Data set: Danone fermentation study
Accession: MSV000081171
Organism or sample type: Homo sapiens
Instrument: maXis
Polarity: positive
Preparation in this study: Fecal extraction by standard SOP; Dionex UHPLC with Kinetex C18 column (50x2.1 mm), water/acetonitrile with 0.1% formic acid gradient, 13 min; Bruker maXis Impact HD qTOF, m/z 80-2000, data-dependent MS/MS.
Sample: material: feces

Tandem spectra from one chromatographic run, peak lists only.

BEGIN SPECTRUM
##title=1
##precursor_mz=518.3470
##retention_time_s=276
518.347[100]
500.342[10]
501.331[9]
388.286[8]
465.298[7]
486.331[7]
149.135[6]
515.359[6]
97.100[5]
516.295[5]
311.085[5]
516.327[5]
483.311[5]
207.118[4]
159.121[4]
130.084[4]
353.246[4]
221.121[4]
337.101[4]
482.327[4]
147.114[4]
335.235[4]
481.303[4]
498.492[4]
262.113[4]
456.331[4]
263.079[4]
497.333[4]
END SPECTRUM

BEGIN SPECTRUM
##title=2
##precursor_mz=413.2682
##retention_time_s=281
413.269[100]
411.255[20]
149.056[17]
411.139[17]
161.132[16]
271.208[12]
411.328[12]
99.045[10]
307.093[10]
397.258[10]
211.143[10]
258.178[9]
135.116[9]
225.133[9]
151.115[8]
184.077[8]
192.059[8]
396.323[8]
163.076[8]
302.142[8]
89.066[8]
279.047[8]
292.105[8]
133.097[8]
197.108[8]
395.271[8]
269.229[7]
379.173[7]
END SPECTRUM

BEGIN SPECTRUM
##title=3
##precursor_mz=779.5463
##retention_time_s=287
391.283[100]
389.268[75]
373.274[51]
355.263[45]
392.287[30]
327.268[28]
390.273[17]
337.253[15]
356.269[12]
309.256[12]
371.259[12]
374.277[10]
328.270[7]
201.164[6]
353.246[6]
335.239[5]
145.100[5]
389.177[5]
215.183[4]
393.294[4]
310.261[4]
199.149[4]
297.221[3]
227.182[3]
159.118[3]
390.188[3]
END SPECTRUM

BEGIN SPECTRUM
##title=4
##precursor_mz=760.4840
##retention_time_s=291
760.485[100]
757.318[28]
399.239[24]
227.127[21]
369.238[19]
697.284[19]
119.087[16]
413.271[15]
756.302[15]
758.312[14]
365.137[14]
301.150[13]
373.261[13]
149.104[12]
165.090[12]
370.246[12]
161.098[12]
445.236[12]
554.323[12]
189.111[11]
183.120[11]
340.399[11]
440.254[11]
552.331[11]
133.100[11]
160.097[10]
347.208[10]
497.348[10]
END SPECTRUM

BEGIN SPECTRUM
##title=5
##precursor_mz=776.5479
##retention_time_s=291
776.545[100]
695.509[57]
147.116[37]
741.505[32]
353.250[27]
354.254[24]
677.483[24]
317.229[22]
773.411[20]
391.277[20]
774.456[20]
697.518[19]
247.097[17]
273.183[17]
481.251[17]
742.508[17]
503.358[16]
323.185[16]
773.482[16]
199.144[15]
267.063[15]
389.281[15]
475.304[15]
183.118[15]
388.290[15]
393.048[14]
151.077[14]
155.105[14]
END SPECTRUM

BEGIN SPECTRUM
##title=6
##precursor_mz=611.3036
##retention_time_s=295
611.308[100]
423.203[13]
609.325[8]
437.214[7]
225.160[3]
591.366[3]
189.112[3]
312.185[3]
117.073[3]
309.186[3]
125.061[3]
149.059[3]
309.263[3]
442.277[3]
507.133[3]
223.165[3]
263.134[3]
273.190[3]
355.269[3]
377.210[3]
240.117[2]
373.205[2]
257.146[2]
285.243[2]
171.109[2]
455.227[2]
490.331[2]
608.337[2]
END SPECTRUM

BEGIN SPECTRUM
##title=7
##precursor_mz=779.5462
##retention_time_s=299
391.284[100]
373.273[55]
355.263[49]
309.258[40]
371.258[36]
389.269[29]
392.288[24]
325.253[19]
374.277[15]
356.267[14]
337.254[13]
372.261[9]
390.271[8]
310.261[8]
353.248[8]
145.101[7]
213.164[5]
199.148[5]
215.180[5]
147.117[5]
326.257[5]
201.163[4]
245.154[4]
338.254[3]
307.242[3]
END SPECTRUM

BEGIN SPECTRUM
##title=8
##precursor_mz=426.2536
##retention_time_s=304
426.252[100]
325.251[19]
411.301[16]
353.249[13]
199.146[9]
417.239[8]
145.105[7]
199.073[7]
189.165[7]
371.256[7]
219.096[6]
418.247[6]
147.113[6]
205.128[6]
197.130[6]
420.746[6]
411.430[6]
161.129[6]
309.146[6]
229.072[6]
239.086[6]
241.169[6]
417.778[5]
409.344[5]
416.238[5]
400.251[5]
212.097[5]
411.194[5]
END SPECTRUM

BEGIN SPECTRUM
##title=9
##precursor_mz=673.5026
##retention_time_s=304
371.259[100]
389.270[87]
325.253[55]
372.260[34]
353.248[28]
390.274[21]
285.240[17]
267.234[13]
326.253[13]
391.278[13]
149.130[13]
147.115[9]
249.221[9]
135.116[8]
355.263[8]
373.268[8]
213.162[7]
121.101[6]
307.246[6]
335.237[6]
437.196[5]
286.244[5]
183.116[5]
374.274[5]
163.143[5]
227.125[5]
163.075[4]
128.062[4]
END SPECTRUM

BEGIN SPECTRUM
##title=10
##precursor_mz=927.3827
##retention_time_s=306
927.385[100]
923.012[48]
867.370[27]
924.017[14]
868.360[11]
807.343[10]
365.210[8]
389.268[7]
366.214[6]
199.111[6]
790.991[5]
411.249[5]
169.102[5]
181.099[5]
305.192[5]
372.262[5]
447.213[5]
371.255[4]
678.968[4]
207.116[4]
247.146[4]
748.336[4]
507.231[4]
179.085[4]
747.327[4]
353.240[4]
445.225[4]
542.320[3]
END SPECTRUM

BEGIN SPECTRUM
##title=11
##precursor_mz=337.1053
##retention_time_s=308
337.104[100]
335.218[25]
301.201[1]
140.111[1]
END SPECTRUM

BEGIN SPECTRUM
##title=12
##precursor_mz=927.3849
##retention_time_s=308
927.385[100]
923.011[25]
867.355[16]
868.374[15]
924.015[11]
807.335[10]
567.257[7]
687.303[5]
747.325[5]
365.211[4]
535.312[4]
537.338[4]
923.422[4]
247.932[4]
748.335[3]
305.193[3]
321.926[3]
257.158[3]
869.376[3]
131.084[3]
232.121[2]
192.090[2]
425.254[2]
181.098[2]
219.117[2]
808.356[2]
187.108[2]
343.202[2]
END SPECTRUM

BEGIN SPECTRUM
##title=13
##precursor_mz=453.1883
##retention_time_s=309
453.184[100]
415.315[27]
214.052[27]
119.087[17]
215.056[15]
450.366[15]
381.312[14]
433.335[12]
451.301[12]
99.082[11]
279.233[11]
331.136[11]
434.294[11]
451.237[11]
435.312[10]
109.099[10]
137.099[10]
439.305[10]
246.184[10]
450.308[10]
384.331[9]
223.114[9]
245.144[9]
139.119[8]
191.143[8]
379.299[8]
394.119[8]
358.238[8]
END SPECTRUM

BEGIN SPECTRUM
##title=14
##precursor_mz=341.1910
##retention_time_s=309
341.194[100]
163.074[65]
339.112[18]
105.034[15]
285.136[10]
269.134[8]
285.071[4]
323.226[4]
259.172[4]
162.810[4]
167.148[4]
260.054[4]
161.130[3]
261.191[3]
161.112[3]
277.147[3]
297.142[3]
321.273[3]
300.707[3]
308.283[3]
251.196[3]
255.121[3]
263.086[3]
130.092[3]
188.070[3]
99.045[3]
172.079[3]
241.136[3]
END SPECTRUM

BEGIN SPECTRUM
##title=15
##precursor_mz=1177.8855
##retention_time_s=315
357.279[100]
785.593[43]
358.282[26]
786.597[22]
375.289[13]
787.601[6]
339.268[6]
376.292[3]
359.285[3]
END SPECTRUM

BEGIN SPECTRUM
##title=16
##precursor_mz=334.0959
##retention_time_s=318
149.059[100]
334.096[19]
150.063[13]
105.033[10]
END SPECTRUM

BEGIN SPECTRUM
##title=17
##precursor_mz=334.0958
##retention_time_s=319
149.060[100]
334.097[20]
150.063[12]
105.033[11]
END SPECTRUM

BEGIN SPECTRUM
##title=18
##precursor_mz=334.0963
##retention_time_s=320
149.059[100]
334.097[24]
150.063[12]
105.033[9]
END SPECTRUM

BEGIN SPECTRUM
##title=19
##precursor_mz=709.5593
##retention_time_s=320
149.059[100]
315.122[15]
150.063[12]
281.247[11]
299.259[9]
357.279[7]
316.126[4]
END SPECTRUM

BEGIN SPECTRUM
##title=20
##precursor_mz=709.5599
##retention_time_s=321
149.059[100]
315.122[13]
150.063[13]
281.246[11]
299.257[9]
357.279[6]
317.266[5]
END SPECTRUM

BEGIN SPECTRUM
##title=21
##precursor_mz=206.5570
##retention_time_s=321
105.033[100]
204.054[40]
197.011[38]
160.990[24]
106.035[22]
195.049[18]
165.113[13]
179.002[9]
119.006[8]
110.049[7]
186.041[7]
144.999[7]
148.090[7]
178.985[6]
194.994[6]
185.007[6]
189.162[6]
93.072[5]
168.995[5]
81.037[5]
123.117[4]
145.096[4]
154.976[4]
182.971[4]
149.062[4]
198.013[4]
END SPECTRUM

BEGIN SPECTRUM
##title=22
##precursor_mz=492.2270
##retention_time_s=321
334.097[100]
149.059[24]
475.106[11]
335.099[10]
105.034[9]
215.023[7]
197.012[6]
179.003[4]
371.081[4]
336.093[3]
160.990[3]
END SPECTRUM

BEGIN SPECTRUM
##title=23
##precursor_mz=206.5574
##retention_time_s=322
105.033[100]
195.048[30]
197.014[24]
204.057[15]
150.982[11]
178.998[11]
196.125[11]
160.993[9]
148.084[6]
182.086[5]
165.117[5]
163.064[4]
116.998[4]
178.114[4]
180.006[3]
106.036[3]
END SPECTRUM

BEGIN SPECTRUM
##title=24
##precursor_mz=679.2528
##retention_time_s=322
365.136[100]
337.105[63]
366.139[19]
338.108[8]
677.440[5]
363.119[4]
355.278[4]
677.340[3]
END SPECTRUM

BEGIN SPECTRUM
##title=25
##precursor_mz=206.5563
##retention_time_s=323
105.034[100]
179.001[38]
165.112[36]
195.048[27]
204.055[26]
197.007[20]
160.989[19]
148.083[18]
106.037[17]
150.107[11]
147.121[10]
95.048[10]
194.097[10]
126.984[10]
189.167[9]
164.123[9]
168.998[9]
196.050[8]
198.008[7]
194.976[7]
159.119[6]
168.935[6]
168.969[6]
166.118[6]
END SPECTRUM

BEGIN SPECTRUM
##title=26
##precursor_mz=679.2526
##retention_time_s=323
365.137[100]
337.105[50]
366.139[19]
338.109[12]
677.445[7]
365.080[4]
369.183[4]
367.139[3]
END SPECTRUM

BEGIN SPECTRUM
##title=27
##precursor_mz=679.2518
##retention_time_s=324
365.135[100]
337.105[58]
366.143[20]
338.114[11]
677.452[6]
149.059[3]
END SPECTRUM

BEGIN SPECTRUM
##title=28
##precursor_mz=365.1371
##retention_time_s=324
365.140[100]
363.131[12]
149.054[9]
249.158[7]
173.137[5]
196.964[5]
185.125[5]
356.749[5]
137.024[5]
363.238[5]
223.134[5]
134.985[5]
239.193[5]
349.218[4]
331.259[4]
133.087[4]
153.036[4]
171.083[4]
243.096[4]
310.044[4]
201.156[4]
277.177[4]
178.997[4]
204.173[4]
95.083[3]
240.064[3]
285.128[3]
292.146[3]
END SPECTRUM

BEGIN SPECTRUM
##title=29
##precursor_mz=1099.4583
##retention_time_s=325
1099.458[100]
1039.441[16]
979.410[12]
1040.438[6]
920.385[6]
799.355[5]
919.382[5]
141.070[5]
1095.513[5]
187.114[5]
739.336[4]
219.124[4]
1041.443[4]
860.379[4]
175.116[3]
980.408[3]
561.284[3]
559.255[3]
859.347[3]
209.136[3]
233.123[3]
302.688[2]
357.227[2]
321.188[2]
604.773[2]
658.324[2]
218.113[2]
687.313[2]
END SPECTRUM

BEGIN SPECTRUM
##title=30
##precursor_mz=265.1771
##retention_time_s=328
265.178[100]
195.101[18]
243.136[8]
263.234[8]
109.102[7]
125.010[7]
149.136[7]
161.136[7]
178.999[7]
181.046[7]
214.987[6]
111.079[6]
179.159[6]
190.961[6]
251.996[6]
100.084[6]
137.060[6]
176.020[6]
196.108[6]
205.155[5]
213.007[5]
163.053[5]
168.012[5]
193.096[5]
197.011[5]
138.062[5]
END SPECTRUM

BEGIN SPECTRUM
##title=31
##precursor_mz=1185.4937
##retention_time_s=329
1185.498[100]
1125.480[12]
1065.448[9]
1005.414[8]
1126.476[8]
885.390[6]
1066.454[5]
946.405[4]
945.408[4]
1128.476[3]
1006.440[3]
1127.485[3]
765.347[3]
826.365[3]
195.117[2]
205.100[2]
221.134[2]
705.347[2]
503.279[2]
564.301[2]
522.309[2]
645.303[2]
167.086[2]
504.284[2]
917.173[2]
247.120[2]
886.384[2]
225.126[2]
END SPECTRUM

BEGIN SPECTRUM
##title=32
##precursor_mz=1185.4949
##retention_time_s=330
1185.497[100]
1125.476[12]
1065.454[8]
885.385[6]
1066.445[6]
1126.481[6]
1005.449[5]
945.411[4]
1006.445[4]
195.114[3]
946.419[3]
503.273[3]
825.363[3]
325.194[3]
187.111[2]
145.103[2]
205.123[2]
1128.478[2]
564.300[2]
624.311[2]
765.352[2]
1067.454[2]
1126.412[2]
1182.545[2]
307.155[2]
886.382[2]
945.339[2]
300.186[2]
END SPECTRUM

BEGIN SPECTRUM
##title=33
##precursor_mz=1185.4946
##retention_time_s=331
1185.498[100]
1125.481[13]
1065.451[8]
1005.425[6]
1126.487[6]
1006.436[6]
1066.457[5]
1127.481[4]
885.384[4]
945.426[3]
169.102[3]
143.083[3]
563.301[3]
684.353[2]
946.411[2]
443.256[2]
197.133[2]
193.102[2]
315.185[2]
179.088[2]
825.391[2]
1007.455[2]
503.280[2]
886.401[2]
259.141[2]
645.313[2]
765.347[2]
165.069[2]
END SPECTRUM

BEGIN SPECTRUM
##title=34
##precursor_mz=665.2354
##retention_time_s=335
351.121[100]
337.104[61]
352.122[25]
338.113[9]
353.133[4]
END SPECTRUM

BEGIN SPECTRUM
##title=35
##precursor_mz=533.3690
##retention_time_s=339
533.368[100]
149.060[54]
307.118[23]
531.370[14]
193.087[9]
150.062[8]
105.032[8]
374.305[6]
351.149[5]
530.375[4]
308.120[4]
133.086[3]
153.093[2]
153.043[2]
236.062[2]
256.189[2]
221.156[2]
289.882[2]
482.395[2]
494.363[2]
199.149[2]
500.312[2]
221.115[2]
148.126[2]
307.085[2]
END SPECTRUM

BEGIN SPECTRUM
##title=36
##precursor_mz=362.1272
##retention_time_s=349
163.075[100]
105.034[36]
362.129[16]
164.079[16]
215.022[3]
END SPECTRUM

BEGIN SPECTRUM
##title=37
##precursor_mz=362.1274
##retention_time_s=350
163.075[100]
105.033[23]
362.127[16]
164.079[11]
END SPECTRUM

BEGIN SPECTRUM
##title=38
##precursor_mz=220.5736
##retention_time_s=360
105.034[100]
163.076[40]
215.024[36]
179.002[34]
209.062[28]
197.013[20]
218.070[17]
106.035[9]
160.992[7]
218.045[7]
150.981[7]
214.981[4]
81.072[4]
187.144[3]
END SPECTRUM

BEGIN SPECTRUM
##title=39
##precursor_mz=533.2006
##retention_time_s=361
362.128[100]
163.075[18]
503.138[15]
363.131[12]
105.033[11]
399.112[7]
521.148[5]
301.110[4]
197.012[4]
504.144[4]
215.024[3]
END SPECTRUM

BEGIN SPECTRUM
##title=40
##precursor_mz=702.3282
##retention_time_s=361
365.136[100]
163.075[39]
343.154[10]
164.079[4]
366.140[3]
END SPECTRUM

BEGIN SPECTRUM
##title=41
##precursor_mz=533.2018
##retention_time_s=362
362.128[100]
163.075[19]
503.138[12]
363.131[11]
105.033[10]
399.112[9]
521.149[7]
504.141[5]
301.111[5]
197.012[4]
179.003[3]
END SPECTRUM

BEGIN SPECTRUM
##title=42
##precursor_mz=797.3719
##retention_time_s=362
455.225[100]
365.136[42]
456.229[29]
793.974[15]
793.477[13]
366.139[12]
794.480[10]
457.235[3]
END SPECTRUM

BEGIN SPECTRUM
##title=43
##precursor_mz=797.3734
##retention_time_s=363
455.226[100]
365.135[64]
793.982[27]
793.472[26]
456.228[21]
794.484[20]
366.140[11]
133.086[6]
794.981[5]
453.314[5]
163.077[4]
795.500[4]
457.230[4]
419.346[3]
END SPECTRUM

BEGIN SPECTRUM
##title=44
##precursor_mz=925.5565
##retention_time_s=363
922.011[100]
925.552[31]
923.012[28]
789.989[9]
923.586[8]
677.981[8]
924.015[4]
565.960[3]
433.946[3]
END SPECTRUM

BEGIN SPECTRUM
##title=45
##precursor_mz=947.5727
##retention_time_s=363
947.572[100]
945.604[21]
945.084[14]
89.061[8]
943.607[6]
177.113[6]
337.208[5]
943.109[4]
793.462[4]
905.008[4]
133.085[3]
221.140[3]
906.021[3]
87.043[3]
934.652[3]
791.483[3]
265.163[2]
120.082[2]
651.316[2]
427.204[2]
944.528[2]
248.204[2]
485.264[2]
714.443[2]
772.469[2]
904.512[2]
127.080[2]
193.125[2]
END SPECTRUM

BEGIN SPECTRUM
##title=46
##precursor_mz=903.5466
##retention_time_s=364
903.543[100]
901.566[32]
901.062[32]
89.061[8]
860.477[5]
177.115[5]
247.204[5]
133.086[4]
291.236[3]
221.141[3]
899.588[3]
860.972[3]
899.105[3]
379.281[3]
901.466[2]
168.108[2]
684.366[2]
639.352[2]
287.155[2]
900.531[2]
90.063[2]
463.278[2]
227.128[2]
451.232[2]
214.124[2]
713.388[2]
265.166[2]
163.074[2]
END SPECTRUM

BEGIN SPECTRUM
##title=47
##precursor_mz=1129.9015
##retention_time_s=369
359.294[100]
753.603[48]
360.298[26]
754.606[24]
341.284[11]
735.592[10]
755.609[7]
736.595[5]
323.273[5]
195.138[5]
249.185[4]
263.200[4]
361.300[3]
163.148[3]
149.132[3]
177.163[3]
END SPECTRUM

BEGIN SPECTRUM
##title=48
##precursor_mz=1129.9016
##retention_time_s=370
359.294[100]
753.602[37]
360.297[27]
754.607[19]
341.283[12]
735.593[7]
755.609[5]
736.595[4]
149.132[4]
323.273[4]
361.302[4]
195.139[4]
249.185[4]
177.164[4]
263.201[3]
342.285[3]
209.153[3]
END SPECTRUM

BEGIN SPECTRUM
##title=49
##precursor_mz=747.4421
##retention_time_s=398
445.233[100]
446.237[26]
389.170[7]
315.097[5]
179.067[3]
447.240[3]
259.034[3]
END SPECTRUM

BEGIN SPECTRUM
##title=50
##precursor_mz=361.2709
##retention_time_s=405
361.271[100]
163.075[17]
359.274[3]
198.127[3]
307.192[2]
304.228[2]
115.841[2]
142.071[2]
358.768[2]
154.808[2]
189.124[2]
222.067[2]
112.088[2]
279.800[2]
105.033[2]
164.076[2]
333.069[2]
107.083[2]
89.015[1]
133.059[1]
154.085[1]
189.023[1]
151.110[1]
346.256[1]
358.186[1]
98.974[1]
303.279[1]
359.228[1]
END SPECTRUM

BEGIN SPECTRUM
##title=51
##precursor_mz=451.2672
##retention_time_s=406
451.267[100]
431.353[12]
191.106[9]
151.072[9]
205.120[8]
432.356[6]
206.122[5]
449.248[5]
177.091[4]
229.159[3]
435.333[3]
395.202[3]
95.084[3]
293.280[2]
215.141[2]
351.188[2]
155.096[2]
239.150[2]
413.324[2]
415.145[2]
435.369[2]
437.346[2]
121.104[2]
254.147[2]
283.203[2]
449.202[2]
135.083[1]
188.148[1]
END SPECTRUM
